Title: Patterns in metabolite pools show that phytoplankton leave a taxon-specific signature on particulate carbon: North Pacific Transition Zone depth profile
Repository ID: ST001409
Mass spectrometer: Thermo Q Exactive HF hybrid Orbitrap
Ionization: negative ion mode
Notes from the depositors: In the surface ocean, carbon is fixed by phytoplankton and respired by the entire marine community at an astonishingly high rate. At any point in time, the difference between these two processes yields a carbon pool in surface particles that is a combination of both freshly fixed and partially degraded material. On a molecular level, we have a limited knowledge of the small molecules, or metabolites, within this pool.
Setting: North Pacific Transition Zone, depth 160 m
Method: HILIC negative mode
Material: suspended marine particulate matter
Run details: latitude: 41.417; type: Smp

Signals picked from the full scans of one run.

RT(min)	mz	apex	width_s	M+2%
5.83	135.944	3.7e5	233	-
5.83	60.975	1.2e5	8	-
5.84	171.138	1.9e5	56	-
5.84	243.063	1.6e5	16	-
5.84	206.047	1.2e5	11	-
5.84	127.896	9.5e4	9	-
5.86	164.071	2.5e5	23	-
5.87	102.055	1.4e5	16	-
5.89	88.003	1.5e5	22	-
5.90	336.328	9.2e4	5	-
5.90	110.035	7.4e4	8	-
5.92	256.237	1.9e5	74	-
5.92	338.910	1.2e5	6	-
5.93	132.056	4.0e5	3	-
5.95	60.957	2.7e5	8	-
5.96	154.087	1.5e5	58	-
5.96	101.023	1.4e5	9	-
5.96	160.911	1.4e5	34	-
5.98	226.054	1.0e5	7	-
5.99	89.023	1.8e5	9	-
5.99	227.202	1.5e5	59	-
5.99	90.970	1.1e5	10	-
6.01	60.957	3.7e5	68	-
6.01	167.053	1.2e5	5	-
6.02	61.027	3.3e5	15	-
6.04	302.035	9.0e4	11	-
6.05	61.009	1.9e5	14	-
6.05	164.035	1.1e5	10	-
6.08	60.974	2.3e5	43	-
6.10	85.028	3.5e5	103	-
6.11	91.029	2.3e5	22	-
6.11	100.039	1.5e5	45	-
6.11	129.091	1.4e5	81	-
6.11	206.047	1.2e5	18	-
6.11	98.024	1.1e5	25	-
6.13	109.040	4.5e5	11	-
6.16	72.992	1.3e5	12	-
6.17	61.027	3.6e5	35	-
6.19	101.023	1.3e5	5	-
6.19	226.054	1.2e5	5	-
6.19	238.128	8.1e4	9	-
6.22	238.109	1.9e5	68	-
6.22	61.009	1.8e5	15	-
6.24	82.029	1.3e5	5	-
6.24	167.053	1.3e5	11	-
6.24	134.035	1.1e5	11	-
6.25	79.956	1.3e5	12	-
6.28	249.970	1.5e5	12	-
6.31	173.045	9.2e4	7	-
6.34	91.039	1.4e5	24	-
6.37	61.009	1.6e5	7	-
6.37	92.024	7.5e4	5	-
6.39	158.008	1.1e5	15	-
6.40	169.098	2.6e5	12	-
6.42	112.998	1.5e5	33	-
6.42	98.024	1.2e5	12	-
6.42	158.911	9.8e4	11	-
6.43	61.036	3.4e5	119	-
6.43	562.875	1.2e5	10	-
6.45	238.128	1.2e5	13	-
6.46	75.993	1.2e5	14	-
6.48	61.027	2.6e5	12	-
6.48	91.029	2.4e5	17	-
6.49	107.933	1.1e5	15	-
6.49	79.956	1.1e5	9	-
6.51	90.970	1.4e5	14	-
6.52	143.034	1.9e5	44	-
6.52	95.979	1.8e5	38	-
6.54	80.916	1.3e5	15	-
6.54	117.018	1.3e5	7	-
6.55	60.957	3.1e5	42	-
6.55	302.034	9.2e4	11	-
6.57	81.045	1.7e5	40	-
6.57	226.054	1.1e5	15	-
6.60	194.868	1.6e5	5	-
6.60	91.039	1.4e5	48	-
6.60	227.202	1.4e5	26	-
6.61	61.009	2.0e5	10	-
6.61	82.029	1.5e5	17	-
6.64	238.128	1.1e5	15	-
6.66	348.870	1.0e5	12	-
6.66	160.911	8.0e4	8	-
6.69	82.040	2.7e5	17	-
6.69	88.003	1.2e5	23	-
6.71	60.974	1.8e5	14	-
6.71	140.986	1.1e5	9	-
6.72	60.974	2.0e5	24	-
6.74	196.866	7.6e4	8	-
6.75	119.034	7.7e4	9	-
6.77	137.940	1.9e5	123	-
6.78	80.916	1.2e5	12	-
6.78	562.875	1.1e5	20	-
6.80	107.035	2.8e5	4	-
6.80	61.005	1.9e5	11	-
6.80	72.992	1.3e5	16	-
6.80	117.040	8.0e4	6	-
6.81	61.009	1.5e5	15	-
6.81	101.023	1.4e5	40	-
6.83	154.087	1.3e5	29	-
6.83	302.036	9.0e4	11	-
